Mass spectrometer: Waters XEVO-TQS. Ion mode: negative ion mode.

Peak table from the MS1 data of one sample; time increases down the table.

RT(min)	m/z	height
4.24	126.116	2.1e6
4.24	136.936	1.9e6
4.24	172.724	1.9e6
4.24	202.750	1.8e6
4.24	252.813	1.4e6
4.24	236.681	8.8e5
4.28	450.494	9.3e6
4.28	450.814	8.9e6
4.28	450.686	8.9e6
4.28	450.366	8.4e6
4.28	450.302	8.4e6
4.28	450.750	7.7e6
4.28	450.558	6.4e6
4.28	159.152	5.1e6
4.28	158.960	4.7e6
4.28	451.006	4.5e6
4.28	451.134	4.2e6
4.28	159.024	3.8e6
4.28	158.703	3.7e6
4.28	159.216	3.6e6
4.28	158.896	3.5e6
4.28	451.262	3.1e6
4.28	298.778	2.4e6
4.28	201.406	2.2e6
4.28	451.390	1.9e6
4.28	217.603	1.8e6
4.28	253.005	1.4e6
4.32	201.086	9.6e6
4.32	140.969	9.5e6
4.32	200.958	7.9e6
4.32	450.622	6.8e6
4.32	140.521	6.0e6
4.32	201.278	5.9e6
4.32	451.070	4.4e6
4.32	451.326	3.9e6
4.32	158.768	3.2e6
4.32	200.445	2.9e6
4.32	178.422	2.7e6
4.32	202.110	2.3e6
4.32	203.006	2.2e6
4.32	298.906	2.1e6
4.32	201.982	2.0e6
4.32	202.238	2.0e6
4.32	119.201	1.7e6
4.32	221.124	1.7e6
4.32	498.439	1.7e6
4.32	218.115	1.6e6
4.32	398.643	1.2e6
4.32	60.235	1.1e6
4.37	200.894	8.5e6
4.37	200.829	7.7e6
4.37	125.860	2.7e6
4.37	89.046	2.0e6
4.37	217.475	1.9e6
4.37	398.835	1.7e6
4.37	201.662	1.6e6
4.37	88.982	1.3e6
4.37	173.044	1.2e6
4.37	253.261	1.2e6
4.41	201.150	9.2e6
4.41	216.514	9.2e6
4.41	202.814	2.5e6
4.41	202.046	2.1e6
4.41	179.575	1.9e6
4.41	211.841	1.9e6
4.41	232.519	1.6e6
4.41	398.707	1.5e6
4.41	119.073	1.3e6
4.41	175.157	1.3e6
4.45	200.637	6.5e6
4.45	114.976	5.5e6
4.45	62.219	5.3e6
4.45	201.342	4.9e6
4.45	211.329	3.8e6
4.45	232.775	3.1e6
4.45	123.811	2.8e6
4.45	202.302	2.1e6
4.45	61.451	2.1e6
4.45	202.366	1.9e6
4.45	202.686	1.7e6
4.45	217.923	1.6e6
4.45	172.852	1.6e6
4.45	124.195	1.4e6
4.45	116.256	1.4e6
4.45	175.221	1.4e6
4.45	217.539	1.3e6
4.45	240.714	1.2e6
4.50	201.214	7.5e6
4.50	200.573	5.9e6
4.50	200.509	5.8e6
4.50	216.386	3.6e6
4.50	62.283	3.0e6
4.50	125.668	2.2e6
4.50	125.732	2.0e6
4.50	174.837	1.7e6
4.50	284.054	1.6e6
4.50	479.427	1.5e6
4.50	172.660	1.4e6
4.50	211.969	1.4e6
4.50	179.639	1.3e6
4.50	252.941	1.2e6
4.50	115.936	1.1e6
4.50	233.288	1.0e6
4.54	217.283	1.1e7
4.54	201.022	9.4e6
4.54	217.347	7.7e6
4.54	210.753	4.0e6
4.54	217.411	3.8e6
4.54	201.918	3.1e6
4.54	151.341	3.1e6
4.54	124.131	2.8e6
4.54	201.534	1.8e6
4.54	171.828	1.7e6
4.54	232.647	1.5e6
4.54	115.872	1.3e6
4.54	499.015	1.2e6
4.54	478.851	1.1e6
4.59	200.701	8.1e6
4.59	211.137	7.7e6
4.59	210.881	6.1e6
4.59	216.450	5.9e6
4.59	211.009	5.2e6
4.59	211.393	3.2e6
4.59	210.497	3.2e6
4.59	478.595	2.5e6
4.59	203.070	2.5e6
4.59	123.555	2.3e6
4.59	232.583	2.3e6
4.59	232.967	2.2e6
4.59	232.839	2.1e6
4.59	233.096	2.0e6
4.59	202.174	1.9e6
4.59	174.709	1.9e6
4.59	217.859	1.9e6
4.59	201.470	1.8e6
4.59	498.951	1.6e6
4.59	200.381	1.6e6
4.59	211.649	1.5e6
4.59	211.521	1.3e6
4.59	174.773	1.2e6
4.59	284.118	1.2e6
4.63	211.201	6.8e6
4.63	210.625	6.5e6
4.63	211.073	6.3e6
4.63	210.817	5.8e6
4.63	210.945	5.5e6
4.63	61.579	5.4e6
4.63	210.689	4.9e6
4.63	211.265	4.4e6
4.63	210.561	4.3e6
4.63	211.585	3.0e6
4.63	233.224	2.9e6
4.63	211.777	2.6e6
4.63	211.457	2.5e6
4.63	232.903	2.1e6
4.63	218.051	2.1e6
4.63	146.923	1.7e6
4.63	479.363	1.4e6
4.63	116.064	1.4e6
4.63	253.390	1.4e6
4.63	212.097	1.3e6
4.63	498.375	1.2e6
4.63	252.749	1.2e6
4.63	212.225	1.0e6
4.67	61.963	7.2e6
4.67	61.771	7.0e6
4.67	62.091	6.2e6
4.67	61.835	5.6e6
4.67	175.093	3.1e6
4.67	146.795	2.0e6
4.67	253.326	2.0e6
4.67	146.731	1.5e6
4.72	115.168	4.1e6
4.72	114.400	2.4e6
4.72	201.790	2.4e6
4.72	233.031	2.1e6
4.81	307.036	5.8e6
4.85	389.104	1.1e7
4.85	142.250	8.1e6
4.85	306.396	6.9e6
4.85	306.908	6.1e6
4.85	471.362	6.0e6
4.85	306.972	5.8e6
4.85	142.314	5.8e6
4.85	553.424	5.5e6
4.85	306.780	4.7e6
4.85	224.005	3.8e6
4.85	142.890	3.1e6
4.89	304.284	1.0e7
4.89	471.170	9.9e6
4.89	389.233	9.9e6
4.89	799.087	9.5e6
4.89	141.610	8.7e6
4.89	471.234	7.8e6
4.89	306.460	7.3e6
4.89	553.360	7.1e6
4.89	471.298	7.1e6
4.89	635.420	6.3e6
4.89	717.478	6.1e6
4.89	389.297	6.1e6
4.89	307.164	5.9e6
4.89	306.588	5.5e6
4.89	306.524	5.0e6
4.89	799.343	4.9e6
4.89	142.954	3.6e6
4.89	838.067	3.1e6
4.94	141.802	1.0e7
4.94	142.186	1.0e7
4.94	141.545	7.9e6
4.94	141.674	7.7e6
4.94	837.875	4.7e6
4.94	224.069	3.9e6
4.98	820.465	1.0e7
4.98	820.209	9.5e6
4.98	820.273	9.3e6
4.98	656.671	9.0e6
4.98	574.995	8.5e6
4.98	820.977	8.5e6
4.98	821.041	7.4e6
4.98	739.369	6.6e6
4.98	426.809	6.4e6
4.98	574.355	4.9e6
4.98	410.933	3.6e6
4.98	344.870	3.6e6
4.98	142.378	3.0e6
5.03	656.863	1.0e7
5.03	820.529	1.0e7
5.03	574.547	9.7e6
5.03	739.049	9.6e6
5.03	820.721	9.5e6
5.03	738.409	9.5e6
5.03	738.281	9.4e6
5.03	739.113	8.9e6
5.03	738.985	8.8e6
5.03	656.607	8.7e6
5.03	656.799	8.5e6
5.03	656.479	8.3e6
5.03	656.543	8.1e6
5.03	656.927	8.0e6
5.03	656.991	7.9e6
5.03	574.611	7.6e6
5.03	738.345	7.4e6
5.03	657.055	7.1e6
5.03	739.177	7.1e6
5.03	656.351	6.9e6
5.03	344.998	6.7e6
5.03	739.241	6.6e6
5.03	574.483	6.4e6
5.03	821.105	6.4e6
5.03	657.119	6.2e6
5.03	574.675	6.1e6
5.03	574.803	6.1e6
5.03	738.217	6.0e6
5.03	574.739	5.9e6
5.03	657.183	5.7e6
5.03	821.169	5.5e6
5.03	574.931	5.3e6
5.03	739.305	5.2e6
5.03	492.614	4.7e6
5.03	426.553	4.6e6
5.03	657.247	4.5e6
5.03	821.233	4.4e6
5.03	492.806	4.2e6
5.03	344.614	4.1e6
5.03	656.223	4.0e6
5.03	492.870	3.6e6
5.03	410.613	3.6e6
5.03	508.744	3.4e6
5.03	426.873	3.3e6
5.03	410.741	3.2e6
5.03	492.550	3.1e6
5.03	508.873	3.0e6
5.03	492.678	2.9e6
5.07	656.415	5.5e6
5.07	426.617	4.4e6
5.07	427.001	3.7e6
5.11	200.573	3.0e6
5.11	118.945	2.5e6
5.16	200.637	3.9e6
5.16	221.124	3.6e6
5.16	282.774	3.4e6
5.16	298.906	2.9e6
5.16	119.137	2.8e6
5.16	201.342	2.7e6
5.16	220.932	2.5e6
5.16	118.625	2.1e6
5.20	179.254	7.4e6
5.20	178.678	6.9e6
5.20	254.990	4.7e6
5.20	178.486	3.9e6
5.20	200.701	3.6e6
5.20	450.237	3.2e6
5.20	150.893	2.9e6
5.20	118.881	2.2e6
5.25	178.998	1.0e7
5.25	178.870	9.8e6
5.25	178.934	9.4e6
5.25	179.062	9.0e6
5.25	179.126	8.3e6
5.25	179.318	6.3e6
5.25	282.902	4.5e6
5.25	200.765	3.9e6
5.25	283.030	3.4e6
5.25	150.957	3.3e6
5.25	151.021	3.0e6
5.25	282.646	2.7e6
5.25	150.573	2.6e6
5.25	151.213	2.5e6
5.25	116.512	2.5e6
5.25	146.923	2.3e6
5.25	298.970	2.2e6
5.25	89.110	1.7e6
5.25	123.811	1.6e6
5.25	124.131	1.4e6
5.29	178.806	1.0e7
5.29	178.742	7.7e6
5.29	178.614	6.1e6
5.29	254.798	4.3e6
5.29	282.838	3.9e6
5.29	201.214	3.8e6
5.29	146.731	3.5e6
5.29	450.302	3.3e6
5.29	179.447	3.0e6
5.29	146.987	2.9e6
5.29	150.701	2.8e6
5.29	146.859	2.5e6
5.29	147.051	2.2e6
5.29	179.959	1.9e6
5.29	147.244	1.9e6
5.29	299.098	1.5e6
5.29	158.832	1.2e6
5.29	232.903	1.0e6
5.29	88.982	1.0e6
5.33	200.894	5.7e6
5.33	201.022	5.0e6
5.33	179.382	4.2e6
5.33	116.961	3.4e6
5.33	298.714	2.5e6
5.33	124.195	1.9e6
5.33	201.470	1.9e6
5.33	477.763	1.9e6
5.33	478.595	1.8e6
5.33	478.659	1.8e6
5.33	159.088	1.1e6
5.38	217.091	9.3e6
5.38	216.707	7.0e6
5.38	216.963	6.9e6
5.38	217.219	5.9e6
5.38	178.550	4.9e6
5.38	216.514	3.9e6
5.38	117.089	3.4e6
5.38	150.829	3.1e6
5.38	151.085	3.1e6
5.38	450.430	2.6e6
5.38	123.939	2.2e6
5.38	479.043	1.9e6
5.38	125.796	1.7e6
5.38	255.630	1.6e6
5.38	399.091	1.5e6
5.38	123.555	1.5e6
5.38	256.655	9.1e5
5.42	216.835	7.9e6
5.42	216.642	5.5e6
5.42	115.040	4.7e6
5.42	283.286	4.3e6
5.42	216.386	3.9e6
5.42	201.278	3.9e6
5.42	477.891	2.1e6
5.42	175.029	1.8e6
5.42	180.151	1.8e6
5.42	399.155	1.6e6
5.42	174.581	1.2e6
5.42	202.814	1.1e6
5.42	137.128	1.0e6
5.47	478.211	2.8e6
5.47	150.637	2.8e6
5.47	450.558	2.6e6
5.47	137.192	2.2e6
5.47	155.054	1.8e6
5.47	137.256	1.6e6
5.47	180.087	1.3e6
5.47	136.872	1.2e6
5.51	172.468	3.0e6
5.51	398.835	1.1e6
5.55	164.529	8.2e6
5.55	120.994	5.8e6
5.55	120.738	4.9e6
5.55	116.833	4.1e6
5.55	116.769	3.2e6
5.55	124.067	2.1e6
5.55	125.860	1.8e6
5.55	498.439	1.5e6
5.55	125.668	1.4e6
5.55	197.052	1.2e6
5.55	125.540	1.2e6
5.60	201.086	5.6e6
5.60	200.958	4.5e6
5.60	166.002	2.5e6
5.60	478.275	1.9e6
5.60	203.966	1.5e6
